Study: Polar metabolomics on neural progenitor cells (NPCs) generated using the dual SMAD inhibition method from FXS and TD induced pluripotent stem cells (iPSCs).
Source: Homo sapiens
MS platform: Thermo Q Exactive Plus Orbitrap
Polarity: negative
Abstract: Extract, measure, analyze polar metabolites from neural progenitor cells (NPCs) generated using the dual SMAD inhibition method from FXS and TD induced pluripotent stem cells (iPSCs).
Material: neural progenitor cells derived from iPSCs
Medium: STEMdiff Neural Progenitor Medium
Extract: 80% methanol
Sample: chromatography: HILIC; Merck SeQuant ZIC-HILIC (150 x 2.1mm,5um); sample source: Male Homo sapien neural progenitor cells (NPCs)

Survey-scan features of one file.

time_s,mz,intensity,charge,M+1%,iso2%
220,145.015,1.7e5,-,-,-
220,138.038,1.5e5,-,-,-
220,124.047,1.5e5,-,-,-
220,126.055,1.4e5,-,-,-
220,228.100,1.4e5,-,-,-
221,168.066,1.3e6,-,-,-
221,191.082,5.2e5,-,-,-
221,72.992,3.9e5,-,-,-
221,149.071,2.9e5,-,-,-
221,150.055,2.7e5,-,-,-
221,133.991,2.7e5,-,-,-
221,207.052,2.5e5,-,-,-
221,101.034,1.6e5,-,-,-
221,143.082,1.4e5,-,-,-
221,161.054,1.4e5,-,-,-
223,93.044,4.4e5,-,-,-
223,106.036,3.7e5,-,-,-
223,132.029,2.8e5,-,-,-
223,163.050,1.8e5,-,-,-
223,162.041,1.8e5,-,-,-
224,154.025,2.6e5,-,-,-
224,101.982,2.3e5,-,-,-
224,126.066,1.9e5,-,-,-
224,178.081,1.7e5,-,-,-
224,151.025,1.7e5,-,-,-
224,193.036,1.5e5,-,-,-
226,297.153,2.0e5,-,-,-
228,189.089,3.1e5,-,-,-
228,258.921,2.4e5,-,-,-
228,186.066,2.3e5,-,-,-
228,188.065,2.3e5,-,-,-
228,141.020,2.3e5,-,-,-
228,129.045,2.2e5,-,-,-
228,217.109,2.1e5,-,-,-
228,205.109,1.7e5,-,-,-
228,148.087,1.6e5,-,-,-
228,226.092,1.6e5,-,-,-
228,185.111,1.5e5,-,-,-
228,290.116,1.4e5,-,-,-
230,134.046,2.4e5,-,-,-
231,198.954,2.6e5,-,-,-
231,82.048,2.0e5,-,-,-
236,133.059,1.0e6,-,-,-
236,134.046,4.0e5,-,-,-
236,119.048,3.4e5,-,-,-
236,171.030,2.6e5,-,-,-
236,110.071,2.3e5,-,-,-
236,195.067,2.1e5,-,-,-
236,109.998,2.1e5,-,-,-
236,173.065,1.8e5,-,-,-
237,158.046,1.3e6,-,-,-
237,211.073,6.9e5,-,-,-
237,123.030,6.2e5,-,-,-
237,182.046,6.0e5,-,-,-
237,172.070,4.8e5,-,-,-
237,147.055,4.2e5,-,-,-
237,227.068,3.9e5,-,-,-
237,231.100,3.5e5,-,-,-
237,170.071,3.3e5,-,-,-
237,216.052,3.1e5,-,-,-
237,206.068,3.1e5,-,-,-
237,215.057,3.1e5,-,-,-
237,197.057,3.1e5,-,-,-
237,179.093,2.8e5,-,-,-
237,192.041,2.8e5,-,-,-
237,160.087,2.2e5,-,-,-
237,227.093,2.2e5,-,-,-
237,108.027,2.0e5,-,-,-
237,145.059,2.0e5,-,-,-
237,147.075,1.8e5,-,-,-
237,162.959,1.8e5,-,-,-
237,312.122,1.6e5,-,-,-
237,214.092,1.5e5,-,-,-
240,75.007,1.4e6,-,-,-
240,135.055,1.4e6,-,-,-
240,123.019,1.4e6,-,-,-
240,100.039,1.4e6,-,-,-
240,161.082,1.4e6,-,-,-
240,120.019,1.3e6,-,-,-
240,160.062,1.3e6,-,-,-
240,188.057,1.3e6,-,-,-
240,98.035,1.3e6,-,-,-
240,165.077,1.2e6,-,-,-
240,113.034,1.2e6,-,-,-
240,135.066,1.2e6,-,-,-
240,139.050,1.2e6,-,-,-
240,104.024,1.1e6,-,-,-
240,140.045,1.1e6,-,-,-
240,164.082,1.1e6,-,-,-
240,162.077,1.1e6,-,-,-
240,76.987,1.1e6,-,-,-
240,127.050,1.0e6,-,-,-
240,151.050,9.8e5,-,-,-
240,110.023,9.7e5,-,-,-
240,179.057,9.4e5,-,-,-
240,146.054,9.4e5,-,-,-
240,137.046,9.1e5,-,-,-
240,155.035,9.0e5,-,-,-
240,84.027,8.3e5,-,-,-
240,243.100,7.7e5,-,-,-
